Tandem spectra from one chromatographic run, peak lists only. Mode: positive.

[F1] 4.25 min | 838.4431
# m/z	RA
159.0889	0.07
259.1411	0.06
312.1493	0.06
356.2150	0.07
374.1720	0.07
405.1781	0.06
508.2586	0.06
511.2722	0.07
549.2896	0.08
615.2804	0.08
634.8288	0.08
683.3563	0.08
814.4067	0.06
838.4430	1.00

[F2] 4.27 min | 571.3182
# m/z	RA
86.0967	0.25
120.0811	0.39
129.1036	0.38
159.0889	0.23
199.1793	0.22
223.1039	0.27
229.1512	0.55
230.1502	0.21
245.1234	0.22
258.1428	1.00
259.1486	0.21
265.1500	0.42
362.2057	0.61
571.3195	0.22

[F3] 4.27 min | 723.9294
# m/z	RA
187.1421	0.48
212.1028	0.21
215.1391	0.21
229.1532	0.99
316.1480	1.00
401.2413	0.20
425.7714	0.19
429.2342	0.64
509.8242	0.29
510.3254	0.21
539.2569	0.17
549.2256	0.17
721.3788	0.23
722.3367	0.28

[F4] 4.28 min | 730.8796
# m/z	RA
187.1423	0.32
215.1374	0.28
229.1180	0.21
263.1389	0.20
339.2027	0.24
415.2545	0.38
504.2822	1.00
505.2824	0.41
562.3231	0.17
567.3093	0.27
727.7361	0.20
728.0660	0.17
728.3948	0.21
730.8851	0.29

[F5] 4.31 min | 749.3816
# m/z	RA
185.0902	0.20
187.1037	0.13
229.1570	0.24
249.1301	0.16
373.1588	0.12
471.2559	0.10
563.7919	0.14
615.3480	0.13
682.3323	0.12
687.6849	0.13
745.4236	0.42
746.4197	0.62
747.4235	0.27
749.3804	1.00

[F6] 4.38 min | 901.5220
# m/z	RA
314.1664	0.09
387.2212	0.09
415.2154	0.25
487.3102	0.13
500.3105	0.09
510.2879	0.14
528.2993	0.52
529.3087	0.11
641.3877	0.34
642.3907	0.15
657.3411	0.12
770.4335	0.32
771.4282	0.13
901.5222	1.00

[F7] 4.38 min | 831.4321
# m/z	RA
336.1433	0.08
357.1252	0.08
552.3099	0.09
584.8211	0.15
600.3124	0.42
601.3105	0.18
602.3149	0.07
615.3504	0.09
827.5571	0.08
828.4357	0.13
828.4822	0.12
828.9260	0.10
829.4764	0.13
831.4305	1.00

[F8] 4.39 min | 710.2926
# m/z	RA
120.0780	0.09
130.0617	0.07
187.1425	0.11
228.1311	0.07
229.1230	0.07
263.1401	0.06
288.1300	0.08
300.1542	0.07
411.1325	0.08
534.9777	0.06
597.2079	0.37
598.2161	0.14
701.4056	0.06
710.2934	1.00

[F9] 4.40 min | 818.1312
# m/z	RA
120.0787	0.37
187.1427	0.27
215.1408	0.19
229.1508	0.09
332.1575	0.08
557.3210	0.11
586.3177	0.09
707.2905	0.09
776.8794	0.11
811.1459	0.09
811.3895	0.10
811.6093	0.13
816.4190	0.10
818.1283	1.00

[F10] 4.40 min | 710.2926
# m/z	RA
137.0765	0.07
157.1312	0.07
185.1641	0.06
201.0865	0.07
201.1226	0.12
287.1763	0.07
298.1867	0.07
343.1831	0.07
429.1964	0.07
543.2812	0.06
544.3177	0.08
597.2183	0.19
621.8574	0.07
710.2919	1.00

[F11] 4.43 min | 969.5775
# m/z	RA
215.1381	0.07
316.1644	0.11
324.2227	0.14
423.2960	0.16
512.3023	0.08
547.2869	0.74
548.2971	0.27
591.3852	0.07
738.4343	0.07
743.4020	0.27
744.4084	0.13
966.4852	0.11
967.5079	0.11
969.5783	1.00

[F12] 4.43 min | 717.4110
# m/z	RA
132.1001	0.17
201.1202	0.16
229.1564	0.16
358.2155	0.26
359.1695	0.28
360.2083	0.19
471.3019	0.28
587.2493	0.20
600.3452	0.23
654.7994	0.16
714.3403	0.18
714.4327	0.15
715.4141	0.18
717.4146	1.00

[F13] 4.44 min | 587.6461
# m/z	RA
141.0990	0.22
186.1195	0.24
214.1189	0.74
215.1333	0.42
229.1532	0.72
230.0744	0.34
231.1699	0.21
263.1409	0.35
276.1374	0.25
329.1416	1.00
380.1944	0.22
397.2093	0.53
446.2704	0.27
587.6529	0.40

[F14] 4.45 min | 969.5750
# m/z	RA
169.0970	0.15
279.1241	0.10
316.1602	0.10
423.2970	0.08
547.2866	0.61
548.2927	0.34
643.2573	0.19
743.4144	0.36
744.4061	0.18
821.3970	0.10
867.7339	0.09
966.4915	0.50
967.4949	0.60
969.5769	1.00

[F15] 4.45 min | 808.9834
# m/z	RA
185.1263	0.15
245.1837	0.11
316.2198	0.09
583.3679	0.10
651.3950	0.13
651.8746	0.20
708.4158	0.11
708.9149	0.16
743.4355	0.15
743.9457	0.10
806.4436	0.19
807.4066	0.14
807.4575	0.12
808.9777	1.00

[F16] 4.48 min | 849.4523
# m/z	RA
361.1654	0.30
508.2431	0.24
509.2426	0.17
536.2458	0.14
589.2920	0.17
596.3386	0.18
791.9093	0.19
799.9216	0.20
807.9980	0.18
844.2596	0.15
846.4296	0.19
846.4843	0.15
847.4354	0.17
849.4553	1.00

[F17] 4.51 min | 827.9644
# m/z	RA
229.1592	0.13
231.1704	0.22
316.1442	0.18
429.2300	0.14
430.2327	0.11
500.2684	0.53
552.3330	0.17
578.8387	0.12
712.8705	0.14
713.3948	0.13
748.4193	0.11
762.4203	0.23
762.9203	0.30
827.9621	1.00

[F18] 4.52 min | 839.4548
# m/z	RA
230.1613	0.12
344.1823	0.10
419.7258	0.08
471.2871	0.10
539.2740	0.17
620.8583	0.11
671.6582	0.09
723.3912	0.09
747.7725	0.09
829.3214	0.09
835.4261	0.12
836.4023	0.19
837.3743	0.09
839.4579	1.00

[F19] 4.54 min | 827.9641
# m/z	RA
356.2148	0.19
429.2288	0.19
439.2448	0.15
475.2538	0.29
500.2698	0.50
501.2767	0.22
552.3361	0.32
712.8768	0.37
713.8850	0.17
762.4073	0.41
762.9216	0.38
763.4207	0.23
825.4411	0.30
827.9687	1.00

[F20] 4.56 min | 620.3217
# m/z	RA
129.1027	0.26
199.1822	0.16
207.1107	1.00
235.1056	0.62
236.1089	0.17
302.1495	0.22
329.1356	0.15
394.2034	0.15
429.1605	0.16
564.3173	0.25
565.3086	0.21
612.3054	0.20
618.6022	0.15
620.3282	0.32

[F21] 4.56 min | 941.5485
# m/z	RA
229.1491	0.09
421.2010	0.08
470.2047	0.13
487.2390	0.11
583.2910	0.17
600.3136	0.27
696.3743	0.27
697.3653	0.12
713.4027	1.00
714.4028	0.36
715.4016	0.09
937.5143	0.08
940.0046	0.07
941.5414	0.63

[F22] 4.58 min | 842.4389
# m/z	RA
276.1337	0.23
279.1708	0.15
389.2194	0.17
401.2026	0.13
576.2972	0.13
703.3556	0.22
745.9043	0.10
759.9211	0.12
760.4056	0.16
760.9025	0.15
834.9244	0.11
839.8763	0.15
840.4427	0.12
842.4412	1.00

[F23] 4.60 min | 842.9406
# m/z	RA
120.0848	0.06
276.1317	0.23
279.1695	0.07
389.2157	0.10
390.2163	0.05
680.3449	0.06
703.3660	0.05
703.8653	0.08
745.9142	0.06
746.4148	0.04
759.9051	0.13
760.4092	0.08
840.4506	0.05
842.9363	1.00

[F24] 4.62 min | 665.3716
# m/z	RA
86.0935	0.22
120.0780	0.14
129.0996	0.08
173.1292	1.00
174.1293	0.11
201.1225	0.27
227.1726	0.08
260.1973	0.12
270.1376	0.10
288.1513	0.17
428.2834	0.36
429.2862	0.10
591.3528	0.29
592.3549	0.15

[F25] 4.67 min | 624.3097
# m/z	RA
185.1637	0.22
213.1586	0.17
214.1653	0.07
215.1394	0.07
247.1105	1.00
248.1158	0.15
249.1124	0.07
258.1099	0.08
285.1303	0.16
380.2177	0.06
414.1809	0.09
487.7735	0.08
550.2737	0.07
622.0278	0.51

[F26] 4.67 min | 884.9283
# m/z	RA
349.1523	0.12
363.1525	0.16
434.1859	0.10
448.2197	0.07
704.8478	0.08
705.3777	0.08
743.3516	0.08
796.8861	0.15
797.3986	0.12
816.4332	0.08
823.3752	0.07
832.4113	0.12
833.4166	0.08
884.9229	1.00

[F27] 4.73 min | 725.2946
# m/z	RA
86.0957	0.22
120.0774	0.17
132.0787	0.14
185.0961	0.12
201.1277	0.16
369.2024	0.12
456.3248	0.11
480.2401	0.11
502.1728	0.10
547.2852	0.14
552.0129	0.10
612.2079	0.23
657.3824	0.16
725.2938	1.00

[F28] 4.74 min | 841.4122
# m/z	RA
120.0788	0.08
201.0842	0.07
202.0813	0.06
258.1063	0.10
276.1202	0.16
347.1549	0.06
349.1509	0.30
448.2200	0.12
616.3320	0.09
703.8560	0.08
704.3495	0.08
796.8936	0.06
797.3794	0.07
841.4100	1.00

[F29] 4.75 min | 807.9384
# m/z	RA
201.1226	0.07
229.1542	1.00
230.1592	0.21
231.9474	0.07
244.1325	0.13
638.3541	0.09
644.3345	0.17
644.8422	0.12
645.3465	0.10
693.8679	0.16
694.8854	0.09
698.0615	0.07
734.7103	0.08
804.3915	0.08

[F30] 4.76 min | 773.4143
# m/z	RA
129.0995	0.15
136.0744	0.28
417.7113	1.00
418.2130	0.24
499.2431	0.32
499.7450	0.41
514.2612	0.22
551.2928	0.18
594.3124	0.16
632.0132	0.22
644.2778	0.22
656.3601	0.18
671.3297	0.20
698.3838	0.15

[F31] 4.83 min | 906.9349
# m/z	RA
185.1312	0.07
333.1275	0.10
425.1457	0.06
606.3247	0.08
616.3450	0.06
674.7640	0.06
744.7274	0.07
769.3682	0.09
769.9479	0.07
784.8890	0.07
856.9689	0.07
886.2374	0.07
897.9217	0.07
906.9302	1.00

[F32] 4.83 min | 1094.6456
# m/z	RA
224.1036	0.09
229.1548	0.16
230.1593	0.09
383.1871	0.10
439.2833	0.12
496.3057	0.12
610.4083	0.09
692.3602	0.10
866.4864	0.23
1055.5430	0.09
1063.5415	0.10
1090.3544	0.10
1090.5869	0.09
1094.6453	1.00

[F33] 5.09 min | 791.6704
# m/z	RA
485.7838	0.08
512.7589	0.07
539.2629	0.08
570.1622	0.07
603.5276	0.17
604.5276	0.07
605.5474	1.00
606.5461	0.31
607.5533	0.08
742.0851	0.08
766.6665	0.07
788.3990	0.08
789.9460	0.08
791.6613	0.16

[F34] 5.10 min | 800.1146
# m/z	RA
173.1260	0.33
201.1243	0.31
229.1501	0.20
242.1464	0.15
397.2435	0.17
475.7818	0.43
519.2982	0.20
560.3013	1.00
560.8114	0.45
624.3381	0.33
639.8684	0.16
640.3616	0.16
733.0905	0.16
733.4158	0.24

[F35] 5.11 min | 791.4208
# m/z	RA
213.1601	0.09
277.1162	0.08
434.7714	0.07
515.2717	0.08
605.5513	1.00
606.5503	0.45
607.2976	0.08
607.5627	0.14
659.8678	0.10
689.6995	0.09
699.1564	0.08
765.4188	0.12
788.6867	0.08
791.4197	0.16

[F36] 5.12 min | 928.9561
# m/z	RA
346.1997	0.15
417.2450	0.21
429.4162	0.16
564.3075	0.17
717.3900	0.15
730.8018	0.15
731.3722	0.15
745.7827	0.15
806.7348	0.15
872.8022	0.14
920.4381	0.14
926.0682	0.15
926.9889	0.19
928.9451	1.00

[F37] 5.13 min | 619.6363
# m/z	RA
188.1032	0.75
230.1509	0.86
237.1227	0.84
267.1196	0.76
280.1782	0.72
371.6834	0.99
398.7230	0.76
404.1853	0.72
413.2616	0.99
434.7171	1.00
449.2365	0.83
507.1068	0.76
526.6103	0.80
616.3011	0.85

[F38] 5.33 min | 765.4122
# m/z	RA
86.0968	0.24
272.1719	0.17
300.1676	0.55
301.1752	0.29
369.1965	0.13
465.2477	0.49
466.2500	0.19
486.2492	1.00
487.2528	0.21
571.3319	0.13
599.3311	0.67
600.3433	0.26
726.9166	0.14
761.8392	0.14

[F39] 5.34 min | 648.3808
# m/z	RA
187.1073	0.12
207.1088	0.14
215.1055	0.11
215.1416	0.10
224.0431	0.10
229.1520	1.00
279.1489	0.14
312.1884	0.22
464.2525	0.10
503.7034	0.09
521.2931	0.17
521.7730	0.20
570.8164	0.12
639.3679	0.09

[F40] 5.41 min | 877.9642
# m/z	RA
188.1039	0.30
295.1635	0.48
382.1946	0.41
495.2869	0.41
515.2239	0.36
630.3218	0.30
665.3816	0.38
721.3887	0.51
777.3581	0.46
777.9147	1.00
778.3548	0.29
778.4225	0.68
778.9275	0.50
877.9709	0.33

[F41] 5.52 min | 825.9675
# m/z	RA
129.1021	0.16
234.1254	0.27
262.1156	0.32
306.1483	0.30
434.2447	0.84
436.2482	0.24
519.2295	0.24
547.3291	0.59
673.4111	0.22
739.4241	0.18
759.4751	0.37
760.4908	0.25
779.3826	0.24
825.9695	1.00

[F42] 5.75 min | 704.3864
# m/z	RA
104.0520	0.12
184.0708	1.00
185.0712	0.13
218.1402	0.13
245.1343	0.14
339.2882	0.35
399.1245	0.13
508.7632	0.11
509.2700	0.11
647.6772	0.11
672.3525	0.11
693.2336	0.12
699.5532	0.11
704.3797	0.62

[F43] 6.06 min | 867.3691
# m/z	RA
185.1247	0.06
203.0625	0.07
242.1977	0.07
246.1393	0.06
300.1514	0.07
438.1968	0.10
453.1693	1.00
454.1655	0.23
455.1770	0.23
503.3025	0.06
604.5479	0.06
605.5326	0.07
606.5506	0.08
738.3367	0.07

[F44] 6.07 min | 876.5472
# m/z	RA
184.0745	0.09
264.2683	0.35
265.2693	0.16
282.2771	0.71
283.2831	0.11
295.1688	0.07
300.2874	0.29
343.2170	0.07
438.1976	0.10
444.3342	0.47
445.3366	0.11
462.3407	1.00
463.3460	0.31
663.3477	0.07

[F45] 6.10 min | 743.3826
# m/z	RA
184.0721	1.00
242.1577	0.08
258.1477	0.08
415.2144	0.07
416.2097	0.12
437.1934	0.30
438.1926	0.08
439.1926	0.09
603.5403	0.14
605.5626	0.17
606.5389	0.13
664.2579	0.08
722.9417	0.07
741.4167	0.10

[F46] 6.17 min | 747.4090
# m/z	RA
184.0722	1.00
258.1442	0.08
283.1305	0.13
330.3304	0.10
437.1893	0.44
438.1897	0.12
605.5500	0.52
606.5574	0.31
607.5654	0.11
617.3994	0.08
675.0508	0.10
743.5706	0.08
743.6276	0.10
744.5952	0.13

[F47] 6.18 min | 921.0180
# m/z	RA
243.1307	1.00
249.1500	0.35
261.1432	0.46
374.2256	0.58
419.2310	0.83
518.3031	0.41
725.8836	0.44
782.4109	0.35
846.9562	0.64
847.9673	0.42
848.4846	0.30
912.4850	0.36
913.5086	0.46
915.5023	0.31

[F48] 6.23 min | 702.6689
# m/z	RA
86.0917	0.12
184.0705	1.00
184.1155	0.11
203.1060	0.11
279.2726	0.20
337.2696	0.34
339.2895	0.19
387.2134	0.13
425.2073	0.12
512.2390	0.17
616.2967	0.14
635.3697	0.15
659.3176	0.25
660.3280	0.14

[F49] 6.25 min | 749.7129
# m/z	RA
136.0745	0.26
184.0715	1.00
185.0734	0.10
249.1561	0.49
277.1518	0.28
283.1342	0.12
348.1978	0.13
361.2755	0.15
364.2556	0.11
595.8176	0.11
605.5463	0.31
606.5728	0.17
746.6131	0.32
747.6091	0.31

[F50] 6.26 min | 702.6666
# m/z	RA
159.1168	0.05
184.0723	1.00
339.2864	0.34
340.2935	0.07
364.2576	0.13
386.1890	0.09
457.2401	0.07
485.2380	0.05
561.5113	0.07
562.5183	0.06
563.5410	0.11
574.3003	0.05
632.2737	0.06
700.5247	0.05

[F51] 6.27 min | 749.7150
# m/z	RA
136.0720	0.24
182.0815	0.11
184.0724	1.00
185.0708	0.11
186.1203	0.11
249.1580	0.34
277.1532	0.10
349.1965	0.11
385.2742	0.13
605.5511	0.44
606.5508	0.12
746.6032	0.44
747.6101	0.28
749.7054	0.16

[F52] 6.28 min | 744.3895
# m/z	RA
119.0497	0.05
136.0756	0.08
184.0727	1.00
215.1359	0.07
249.1563	0.05
329.1471	0.04
337.2752	0.04
505.2995	0.05
581.2841	0.05
605.5427	0.30
606.5583	0.10
621.2949	0.05
645.3224	0.05
742.5679	0.09

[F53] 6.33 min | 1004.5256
# m/z	RA
136.0754	0.12
283.1284	0.87
284.1323	0.10
295.1090	0.16
343.2192	0.09
414.1700	1.00
415.1685	0.20
513.2360	0.32
514.2339	0.10
866.8209	0.10
910.8452	0.10
964.8314	0.16
998.1923	0.11
1004.5220	0.30

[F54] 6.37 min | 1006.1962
# m/z	RA
136.0732	0.12
283.1253	0.69
295.1136	0.14
343.1940	0.18
414.1710	1.00
415.1738	0.15
513.2397	0.39
701.3076	0.24
910.4722	0.19
965.1724	0.15
965.5073	0.15
998.5063	0.16
1004.1846	0.30
1004.5152	0.35

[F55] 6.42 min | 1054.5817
# m/z	RA
131.0827	0.06
358.1697	1.00
359.1737	0.16
360.1643	0.06
367.1390	0.07
478.2863	0.10
500.2783	0.08
520.3370	0.09
521.3514	0.07
593.2227	0.06
598.2625	0.06
687.3856	0.07
853.9364	0.07
1000.4727	0.09

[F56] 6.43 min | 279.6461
# m/z	RA
93.0753	0.31
104.1072	0.52
136.9311	0.66
139.0283	0.25
161.9792	0.27
179.0208	0.27
181.0264	0.50
184.0715	1.00
190.9638	0.34
206.9468	0.26
216.9758	0.30
240.1056	0.46
243.0011	0.30
246.9898	0.42

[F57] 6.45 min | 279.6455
# m/z	RA
95.0886	0.23
104.1137	0.20
110.9776	0.20
124.9982	0.54
130.9991	0.26
162.9420	0.20
167.0193	0.26
170.9144	0.32
180.9539	0.21
184.0700	1.00
190.9614	0.61
213.9828	0.19
216.9759	0.34
240.0984	0.70

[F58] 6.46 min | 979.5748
# m/z	RA
184.0733	0.22
337.2738	0.70
338.2799	0.16
339.2932	0.23
361.2773	1.00
362.2765	0.24
478.2864	0.36
479.2928	0.15
502.2896	0.40
503.2921	0.33
521.3528	0.22
524.2689	0.13
542.3102	0.15
566.3217	0.33

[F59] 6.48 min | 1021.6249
# m/z	RA
184.0719	0.61
361.2698	0.10
481.2517	0.10
520.3366	1.00
521.3382	0.22
522.3459	0.12
524.2791	0.26
542.3178	0.10
543.3347	0.08
544.3372	0.57
546.2725	0.10
648.1310	0.08
783.4074	0.07
930.5341	0.10

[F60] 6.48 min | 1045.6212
# m/z	RA
120.0826	0.10
184.0746	0.42
201.1326	0.09
442.2749	0.10
520.3414	0.19
542.3291	0.29
543.3168	0.14
544.3362	1.00
545.3406	0.41
546.2605	0.17
566.3279	0.38
568.3345	0.12
590.6141	0.09
871.4063	0.12

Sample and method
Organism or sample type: Homo sapiens
Acquired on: maXis
Method: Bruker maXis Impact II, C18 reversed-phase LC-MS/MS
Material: sputum
Extract: ethyl acetate and methanol
Clinical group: cystic fibrosis
Dataset: Longitudinal CF Sputum Samples
